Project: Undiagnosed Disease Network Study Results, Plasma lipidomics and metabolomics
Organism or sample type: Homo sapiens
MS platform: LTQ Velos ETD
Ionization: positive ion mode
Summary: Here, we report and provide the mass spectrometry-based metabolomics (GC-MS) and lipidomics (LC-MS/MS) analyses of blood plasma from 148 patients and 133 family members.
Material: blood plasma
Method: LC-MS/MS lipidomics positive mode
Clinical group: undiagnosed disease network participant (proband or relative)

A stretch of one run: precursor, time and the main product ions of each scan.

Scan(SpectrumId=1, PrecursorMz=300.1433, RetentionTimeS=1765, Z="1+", mz_values=np.array([116.116, 123.017, 134.991, 169.219, 209.075, 240.248, 241.193, 255.251, 264.081, 282.346]), intensity_values=np.array([21, 25, 18, 18, 23, 40, 26, 19, 20, 100]))

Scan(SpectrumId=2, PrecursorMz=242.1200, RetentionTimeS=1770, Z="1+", mz_values=np.array([98.050, 142.119, 169.057, 181.969, 182.990, 196.177, 199.856, 223.054, 224.097, 225.126]), intensity_values=np.array([13, 8, 19, 100, 9, 14, 19, 8, 63, 49]))

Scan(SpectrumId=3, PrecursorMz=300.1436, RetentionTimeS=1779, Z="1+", mz_values=np.array([105.108, 114.145, 143.855, 227.192, 240.134, 245.213, 252.304, 262.173, 282.312, 283.280]), intensity_values=np.array([29, 38, 25, 20, 69, 69, 29, 28, 50, 100]))

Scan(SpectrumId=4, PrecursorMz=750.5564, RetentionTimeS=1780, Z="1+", mz_values=np.array([607.453, 615.090, 663.465, 665.168, 690.424, 692.432, 714.602, 715.425, 732.391, 733.724]), intensity_values=np.array([16, 19, 28, 34, 25, 43, 18, 17, 100, 20]))

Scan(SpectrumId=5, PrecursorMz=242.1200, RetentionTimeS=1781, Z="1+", mz_values=np.array([138.111, 169.115, 181.173, 182.043, 182.979, 184.176, 196.122, 200.092, 224.197, 225.209]), intensity_values=np.array([15, 43, 17, 100, 17, 25, 28, 16, 85, 62]))

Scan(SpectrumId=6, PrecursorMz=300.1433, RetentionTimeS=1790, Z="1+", mz_values=np.array([114.031, 151.015, 168.203, 171.177, 182.211, 224.140, 240.103, 254.153, 282.182, 283.161]), intensity_values=np.array([21, 16, 30, 13, 20, 13, 44, 19, 41, 100]))

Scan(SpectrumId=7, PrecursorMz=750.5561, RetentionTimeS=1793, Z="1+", mz_values=np.array([626.640, 662.283, 663.430, 665.455, 690.549, 691.346, 692.554, 732.582, 733.580, 750.551]), intensity_values=np.array([28, 19, 26, 36, 47, 19, 21, 81, 42, 100]))

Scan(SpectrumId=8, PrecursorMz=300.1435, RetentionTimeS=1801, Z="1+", mz_values=np.array([156.047, 200.064, 214.769, 225.995, 239.726, 244.926, 254.985, 258.279, 282.047, 283.174]), intensity_values=np.array([30, 25, 55, 56, 23, 25, 39, 25, 100, 75]))

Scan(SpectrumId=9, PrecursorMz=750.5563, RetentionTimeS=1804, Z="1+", mz_values=np.array([614.401, 620.387, 626.630, 663.362, 665.101, 690.106, 692.372, 714.646, 715.608, 732.586]), intensity_values=np.array([33, 26, 28, 30, 51, 46, 31, 40, 24, 100]))

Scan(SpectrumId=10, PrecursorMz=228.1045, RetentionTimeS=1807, mz_values=np.array([166.152, 168.050, 170.104, 171.212, 182.191, 186.177, 186.965, 192.195, 210.157, 211.133]), intensity_values=np.array([16, 72, 25, 17, 22, 18, 45, 54, 100, 88]))

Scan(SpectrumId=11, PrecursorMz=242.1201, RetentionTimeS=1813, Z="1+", mz_values=np.array([98.035, 169.177, 182.091, 183.066, 196.193, 200.111, 206.090, 214.218, 224.090, 225.187]), intensity_values=np.array([9, 36, 100, 24, 12, 18, 20, 11, 76, 46]))

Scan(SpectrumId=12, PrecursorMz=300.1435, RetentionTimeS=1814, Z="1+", mz_values=np.array([93.065, 112.121, 137.088, 177.121, 198.992, 229.007, 242.148, 245.041, 282.126, 283.258]), intensity_values=np.array([18, 12, 13, 17, 22, 25, 19, 22, 74, 100]))

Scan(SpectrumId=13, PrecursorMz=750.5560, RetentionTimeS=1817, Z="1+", mz_values=np.array([614.397, 665.200, 676.470, 690.585, 691.672, 692.357, 715.406, 732.583, 733.521, 750.554]), intensity_values=np.array([39, 34, 13, 26, 13, 48, 17, 70, 20, 100]))

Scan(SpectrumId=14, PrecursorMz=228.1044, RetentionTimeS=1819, mz_values=np.array([139.843, 168.018, 169.042, 170.042, 182.137, 186.093, 187.090, 192.199, 210.156, 211.088]), intensity_values=np.array([17, 59, 29, 58, 30, 21, 20, 53, 100, 62]))

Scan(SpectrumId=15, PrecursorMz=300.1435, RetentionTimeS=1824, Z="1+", mz_values=np.array([114.119, 152.126, 199.003, 207.246, 223.081, 240.164, 241.163, 244.969, 265.319, 283.268]), intensity_values=np.array([14, 12, 16, 13, 16, 26, 9, 19, 16, 100]))

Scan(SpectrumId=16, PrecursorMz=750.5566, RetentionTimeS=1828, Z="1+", mz_values=np.array([303.263, 634.466, 665.032, 690.473, 691.376, 692.375, 715.656, 732.459, 733.481, 750.557]), intensity_values=np.array([27, 20, 24, 36, 24, 65, 20, 58, 38, 100]))

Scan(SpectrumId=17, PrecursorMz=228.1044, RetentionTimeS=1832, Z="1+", mz_values=np.array([98.924, 167.980, 168.992, 170.207, 175.020, 186.216, 187.017, 192.154, 210.206, 211.202]), intensity_values=np.array([24, 40, 27, 100, 15, 45, 26, 40, 91, 87]))

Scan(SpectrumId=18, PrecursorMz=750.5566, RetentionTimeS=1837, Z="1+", mz_values=np.array([303.221, 613.898, 663.476, 665.142, 690.455, 692.432, 731.726, 732.439, 733.092, 741.398]), intensity_values=np.array([63, 45, 34, 59, 82, 43, 44, 100, 94, 25]))

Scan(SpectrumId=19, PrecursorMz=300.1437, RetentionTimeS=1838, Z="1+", mz_values=np.array([214.937, 226.826, 245.151, 246.258, 256.024, 257.201, 268.209, 282.104, 283.118, 289.978]), intensity_values=np.array([24, 36, 23, 26, 40, 27, 26, 100, 77, 21]))

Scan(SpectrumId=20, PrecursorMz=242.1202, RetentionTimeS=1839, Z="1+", mz_values=np.array([140.148, 169.005, 181.918, 183.000, 184.200, 196.189, 200.013, 223.201, 224.181, 225.099]), intensity_values=np.array([9, 14, 100, 11, 11, 14, 16, 25, 66, 34]))

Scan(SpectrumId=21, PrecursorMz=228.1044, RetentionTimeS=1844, mz_values=np.array([166.946, 168.095, 170.121, 175.130, 187.038, 187.861, 192.104, 193.129, 210.114, 211.145]), intensity_values=np.array([14, 63, 69, 12, 37, 11, 100, 36, 97, 39]))

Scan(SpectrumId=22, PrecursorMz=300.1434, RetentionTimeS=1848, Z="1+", mz_values=np.array([106.040, 137.166, 169.052, 211.042, 239.853, 241.960, 245.201, 258.143, 263.961, 283.260]), intensity_values=np.array([12, 22, 12, 11, 25, 14, 15, 35, 25, 100]))

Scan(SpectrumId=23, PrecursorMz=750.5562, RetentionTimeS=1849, mz_values=np.array([615.220, 626.588, 663.281, 665.346, 690.354, 691.267, 692.348, 731.732, 732.498, 733.557]), intensity_values=np.array([24, 42, 31, 44, 74, 35, 62, 25, 100, 35]))

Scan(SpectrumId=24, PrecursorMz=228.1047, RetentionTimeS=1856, mz_values=np.array([112.051, 140.048, 168.008, 169.058, 170.030, 182.087, 187.094, 193.064, 210.109, 211.190]), intensity_values=np.array([18, 16, 60, 37, 77, 29, 25, 25, 100, 68]))

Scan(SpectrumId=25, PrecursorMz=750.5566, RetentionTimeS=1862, mz_values=np.array([614.167, 615.091, 661.946, 665.286, 672.614, 690.444, 692.419, 714.820, 732.702, 733.579]), intensity_values=np.array([38, 39, 27, 47, 27, 71, 61, 45, 100, 65]))

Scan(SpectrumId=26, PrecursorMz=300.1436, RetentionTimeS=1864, mz_values=np.array([137.022, 161.993, 167.932, 182.212, 184.186, 207.168, 240.056, 241.132, 282.279, 283.148]), intensity_values=np.array([34, 31, 52, 43, 34, 37, 61, 43, 63, 100]))

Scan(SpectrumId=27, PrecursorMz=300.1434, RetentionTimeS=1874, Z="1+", mz_values=np.array([90.121, 160.142, 192.892, 228.202, 236.975, 240.011, 240.858, 247.196, 264.052, 283.175]), intensity_values=np.array([82, 41, 22, 22, 47, 96, 26, 25, 100, 89]))

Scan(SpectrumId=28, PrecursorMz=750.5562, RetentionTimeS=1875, mz_values=np.array([665.217, 690.435, 691.395, 692.445, 707.593, 715.519, 720.704, 731.593, 732.583, 733.547]), intensity_values=np.array([70, 38, 20, 46, 26, 51, 19, 24, 100, 30]))

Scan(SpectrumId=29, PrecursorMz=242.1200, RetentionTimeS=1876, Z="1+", mz_values=np.array([154.063, 169.103, 182.000, 183.075, 184.100, 196.076, 199.995, 206.130, 224.066, 225.184]), intensity_values=np.array([11, 29, 100, 18, 14, 16, 25, 16, 83, 28]))

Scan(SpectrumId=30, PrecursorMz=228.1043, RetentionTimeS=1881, mz_values=np.array([109.013, 168.107, 169.004, 170.058, 185.995, 186.893, 192.145, 193.092, 210.150, 211.089]), intensity_values=np.array([31, 82, 41, 61, 42, 48, 68, 76, 100, 93]))

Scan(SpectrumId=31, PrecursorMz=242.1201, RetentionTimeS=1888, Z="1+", mz_values=np.array([169.123, 182.031, 183.079, 184.197, 196.043, 197.061, 200.148, 206.189, 224.052, 225.124]), intensity_values=np.array([14, 100, 24, 17, 27, 11, 26, 14, 68, 31]))

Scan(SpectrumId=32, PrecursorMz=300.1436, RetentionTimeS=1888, mz_values=np.array([127.002, 147.117, 179.004, 199.064, 210.097, 240.148, 255.207, 265.222, 282.014, 282.996]), intensity_values=np.array([22, 23, 39, 29, 29, 18, 17, 16, 49, 100]))

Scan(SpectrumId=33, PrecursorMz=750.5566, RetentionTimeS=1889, mz_values=np.array([614.227, 663.491, 664.932, 665.758, 689.438, 690.426, 692.374, 731.628, 732.554, 733.549]), intensity_values=np.array([30, 31, 49, 34, 44, 80, 58, 36, 100, 33]))

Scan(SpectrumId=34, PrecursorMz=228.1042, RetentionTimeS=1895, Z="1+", mz_values=np.array([155.150, 168.028, 169.036, 169.978, 182.167, 185.943, 187.045, 192.107, 210.147, 211.159]), intensity_values=np.array([22, 58, 44, 35, 65, 40, 42, 44, 74, 100]))

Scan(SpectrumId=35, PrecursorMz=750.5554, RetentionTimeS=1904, mz_values=np.array([626.492, 663.432, 665.375, 676.458, 690.346, 692.347, 714.421, 732.559, 733.581, 750.551]), intensity_values=np.array([21, 36, 30, 25, 31, 31, 17, 74, 20, 100]))

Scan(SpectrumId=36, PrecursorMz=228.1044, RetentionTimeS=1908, mz_values=np.array([168.131, 169.190, 170.058, 182.119, 186.228, 187.056, 192.165, 193.198, 210.210, 211.183]), intensity_values=np.array([25, 15, 41, 19, 13, 13, 31, 21, 100, 26]))

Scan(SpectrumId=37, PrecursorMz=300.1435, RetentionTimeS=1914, mz_values=np.array([95.110, 178.111, 185.933, 195.224, 245.242, 250.278, 266.177, 270.260, 282.339, 283.317]), intensity_values=np.array([84, 50, 30, 32, 84, 39, 56, 63, 91, 100]))

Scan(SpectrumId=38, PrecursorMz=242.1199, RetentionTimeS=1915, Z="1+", mz_values=np.array([142.178, 169.028, 180.932, 181.990, 182.913, 184.098, 196.201, 200.154, 224.247, 225.091]), intensity_values=np.array([12, 12, 12, 100, 23, 16, 12, 15, 79, 30]))

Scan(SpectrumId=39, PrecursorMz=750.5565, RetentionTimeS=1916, mz_values=np.array([615.227, 663.439, 665.149, 676.316, 690.251, 691.605, 692.427, 731.994, 732.834, 733.754]), intensity_values=np.array([35, 54, 94, 37, 78, 42, 52, 68, 100, 36]))

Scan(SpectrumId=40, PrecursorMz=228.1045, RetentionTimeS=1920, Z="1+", mz_values=np.array([168.000, 169.081, 170.120, 175.136, 186.126, 187.047, 192.071, 193.144, 210.142, 211.071]), intensity_values=np.array([83, 32, 78, 26, 33, 27, 57, 36, 100, 95]))

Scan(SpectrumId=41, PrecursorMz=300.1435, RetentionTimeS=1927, mz_values=np.array([123.089, 140.844, 168.048, 197.161, 239.869, 245.124, 259.053, 265.252, 282.229, 283.159]), intensity_values=np.array([15, 23, 22, 19, 34, 34, 14, 25, 100, 15]))

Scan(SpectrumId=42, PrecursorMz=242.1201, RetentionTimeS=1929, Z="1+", mz_values=np.array([98.077, 123.035, 167.988, 169.094, 182.012, 184.023, 200.020, 206.138, 224.049, 225.038]), intensity_values=np.array([17, 11, 12, 28, 79, 12, 20, 14, 100, 25]))

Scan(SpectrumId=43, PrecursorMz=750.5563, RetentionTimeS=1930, mz_values=np.array([613.616, 620.454, 626.504, 663.436, 665.099, 690.336, 692.341, 714.514, 732.621, 733.511]), intensity_values=np.array([21, 18, 19, 33, 75, 58, 58, 21, 100, 33]))

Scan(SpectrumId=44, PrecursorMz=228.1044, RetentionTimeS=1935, mz_values=np.array([154.070, 168.064, 169.082, 170.043, 175.008, 182.202, 186.206, 192.037, 210.100, 211.196]), intensity_values=np.array([11, 48, 25, 49, 19, 12, 29, 49, 100, 73]))

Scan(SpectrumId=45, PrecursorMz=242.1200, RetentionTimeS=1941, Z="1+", mz_values=np.array([155.041, 156.113, 169.150, 182.078, 183.152, 184.193, 200.106, 206.097, 224.230, 225.245]), intensity_values=np.array([7, 6, 19, 100, 18, 11, 26, 5, 96, 34]))

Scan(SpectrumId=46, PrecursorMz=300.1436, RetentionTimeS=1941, mz_values=np.array([114.082, 127.039, 151.105, 212.193, 234.116, 241.012, 245.119, 258.190, 264.990, 283.266]), intensity_values=np.array([57, 33, 36, 29, 36, 54, 46, 48, 47, 100]))

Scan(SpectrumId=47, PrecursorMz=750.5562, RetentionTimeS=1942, mz_values=np.array([518.450, 614.870, 626.581, 665.088, 690.147, 691.732, 692.422, 704.618, 732.540, 733.475]), intensity_values=np.array([32, 32, 34, 60, 59, 39, 100, 32, 92, 41]))

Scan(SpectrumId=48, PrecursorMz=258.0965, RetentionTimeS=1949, mz_values=np.array([98.089, 130.889, 137.082, 139.003, 174.074, 197.973, 228.177, 230.161, 240.189, 241.199]), intensity_values=np.array([6, 6, 11, 6, 6, 15, 5, 8, 71, 100]))

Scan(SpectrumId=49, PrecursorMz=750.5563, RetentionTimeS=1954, mz_values=np.array([663.449, 665.275, 689.960, 690.740, 692.499, 714.776, 715.670, 732.688, 733.646, 750.560]), intensity_values=np.array([16, 29, 22, 24, 35, 21, 15, 57, 24, 100]))

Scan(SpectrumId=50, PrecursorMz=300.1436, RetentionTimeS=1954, mz_values=np.array([168.171, 185.901, 210.106, 226.032, 240.177, 245.189, 254.134, 257.169, 282.147, 283.181]), intensity_values=np.array([23, 33, 24, 17, 35, 20, 17, 44, 100, 76]))

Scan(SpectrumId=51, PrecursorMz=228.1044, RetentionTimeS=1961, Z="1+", mz_values=np.array([167.991, 170.082, 175.032, 182.126, 184.158, 187.111, 192.224, 200.235, 210.125, 211.186]), intensity_values=np.array([41, 55, 28, 23, 13, 16, 27, 12, 100, 77]))

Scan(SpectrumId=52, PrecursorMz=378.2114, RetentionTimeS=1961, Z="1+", mz_values=np.array([97.064, 107.966, 137.059, 261.044, 262.048, 279.053, 280.058, 287.757, 360.113, 360.256]), intensity_values=np.array([31, 30, 30, 64, 100, 52, 92, 28, 53, 72]))

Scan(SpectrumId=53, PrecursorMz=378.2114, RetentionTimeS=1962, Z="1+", mz_values=np.array([111.064, 115.010, 290.244, 318.160, 319.164, 320.176, 337.111, 343.232, 360.194, 361.122]), intensity_values=np.array([28, 21, 23, 71, 24, 27, 23, 21, 100, 62]))

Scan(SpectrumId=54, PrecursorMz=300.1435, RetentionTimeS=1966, mz_values=np.array([171.104, 220.261, 226.146, 241.207, 242.102, 244.988, 255.113, 273.018, 282.169]), intensity_values=np.array([11, 17, 27, 23, 31, 100, 39, 34, 79]))

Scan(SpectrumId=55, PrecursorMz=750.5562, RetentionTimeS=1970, mz_values=np.array([357.130, 615.103, 620.103, 663.508, 665.223, 690.583, 692.531, 731.640, 732.538, 733.515]), intensity_values=np.array([31, 32, 40, 33, 99, 71, 69, 62, 100, 49]))

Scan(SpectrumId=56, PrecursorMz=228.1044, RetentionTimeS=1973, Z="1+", mz_values=np.array([114.144, 168.113, 170.133, 182.143, 186.214, 187.067, 192.192, 193.161, 210.145, 211.201]), intensity_values=np.array([19, 45, 42, 22, 46, 38, 34, 41, 93, 100]))

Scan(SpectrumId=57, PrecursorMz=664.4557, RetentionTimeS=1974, mz_values=np.array([395.264, 495.265, 496.268, 551.328, 552.332, 607.391, 608.394, 629.535, 647.545, 664.459]), intensity_values=np.array([5, 27, 66, 23, 100, 6, 57, 7, 12, 9]))

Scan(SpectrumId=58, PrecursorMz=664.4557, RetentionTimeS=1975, mz_values=np.array([551.372, 552.320, 607.426, 608.360, 609.021, 629.481, 646.566, 647.499]), intensity_values=np.array([5, 17, 16, 100, 3, 12, 9, 10]))

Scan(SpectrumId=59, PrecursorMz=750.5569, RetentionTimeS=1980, mz_values=np.array([619.877, 663.402, 665.687, 690.281, 691.465, 692.409, 731.847, 732.542, 733.585, 750.564]), intensity_values=np.array([16, 25, 30, 38, 23, 69, 20, 29, 28, 100]))

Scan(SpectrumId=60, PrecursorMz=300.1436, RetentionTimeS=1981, mz_values=np.array([109.069, 158.890, 215.202, 223.115, 224.162, 245.110, 258.273, 269.265, 282.243, 283.239]), intensity_values=np.array([8, 16, 31, 15, 17, 49, 13, 17, 37, 100]))

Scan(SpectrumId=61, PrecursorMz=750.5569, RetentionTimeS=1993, mz_values=np.array([607.324, 613.927, 665.148, 676.432, 689.774, 690.823, 692.243, 731.821, 732.579, 733.419]), intensity_values=np.array([31, 56, 52, 29, 39, 66, 100, 35, 93, 67]))

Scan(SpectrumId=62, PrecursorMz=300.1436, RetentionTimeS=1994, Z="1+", mz_values=np.array([90.022, 123.994, 128.172, 172.189, 192.195, 205.196, 219.104, 245.298, 282.229, 283.282]), intensity_values=np.array([35, 41, 30, 35, 48, 34, 64, 100, 57, 62]))

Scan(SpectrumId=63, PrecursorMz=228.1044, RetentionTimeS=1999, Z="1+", mz_values=np.array([97.070, 126.161, 127.080, 167.992, 182.055, 186.050, 187.026, 192.093, 210.125, 211.172]), intensity_values=np.array([10, 8, 10, 35, 34, 17, 10, 32, 100, 26]))

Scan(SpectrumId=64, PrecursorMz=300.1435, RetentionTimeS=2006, mz_values=np.array([154.927, 167.969, 179.047, 186.064, 199.041, 230.040, 240.091, 245.147, 265.181, 283.049]), intensity_values=np.array([23, 18, 38, 15, 19, 26, 17, 53, 55, 100]))

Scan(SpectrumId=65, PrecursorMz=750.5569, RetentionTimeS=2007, mz_values=np.array([615.063, 663.550, 665.095, 666.067, 690.530, 692.310, 693.323, 731.934, 732.656, 733.639]), intensity_values=np.array([28, 35, 42, 27, 44, 47, 35, 32, 100, 65]))

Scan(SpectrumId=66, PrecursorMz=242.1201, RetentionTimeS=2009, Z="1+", mz_values=np.array([98.057, 182.082, 183.041, 183.955, 196.013, 200.086, 206.113, 223.120, 224.178, 225.211]), intensity_values=np.array([17, 100, 23, 11, 16, 23, 15, 16, 92, 34]))

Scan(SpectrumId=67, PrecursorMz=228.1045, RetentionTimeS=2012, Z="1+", mz_values=np.array([168.056, 169.126, 169.990, 175.216, 182.179, 186.164, 192.187, 193.174, 210.081, 211.175]), intensity_values=np.array([29, 36, 30, 13, 24, 25, 30, 40, 100, 80]))

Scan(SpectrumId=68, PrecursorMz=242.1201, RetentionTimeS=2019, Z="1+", mz_values=np.array([123.023, 164.927, 169.015, 182.015, 182.980, 184.038, 200.022, 206.208, 224.006, 225.178]), intensity_values=np.array([10, 8, 9, 100, 26, 21, 20, 11, 90, 33]))

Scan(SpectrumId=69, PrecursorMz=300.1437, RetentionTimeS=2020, mz_values=np.array([97.044, 100.100, 155.153, 156.039, 168.961, 222.780, 245.176, 265.257, 282.141, 283.252]), intensity_values=np.array([25, 18, 25, 24, 26, 24, 27, 18, 99, 100]))

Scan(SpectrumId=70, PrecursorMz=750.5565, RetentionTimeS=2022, mz_values=np.array([626.591, 663.440, 665.192, 665.902, 690.472, 691.376, 692.418, 731.599, 732.481, 733.541]), intensity_values=np.array([35, 58, 74, 42, 67, 37, 100, 31, 85, 51]))

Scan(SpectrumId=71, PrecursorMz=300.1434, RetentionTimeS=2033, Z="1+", mz_values=np.array([116.063, 148.122, 168.097, 195.110, 201.091, 204.225, 245.122, 257.948, 264.084, 283.246]), intensity_values=np.array([7, 18, 7, 33, 16, 22, 17, 10, 6, 100]))

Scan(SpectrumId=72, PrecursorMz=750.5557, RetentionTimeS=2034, mz_values=np.array([613.954, 663.354, 665.143, 690.274, 691.557, 692.380, 715.288, 731.858, 732.555, 733.457]), intensity_values=np.array([86, 67, 95, 95, 37, 100, 42, 41, 82, 85]))
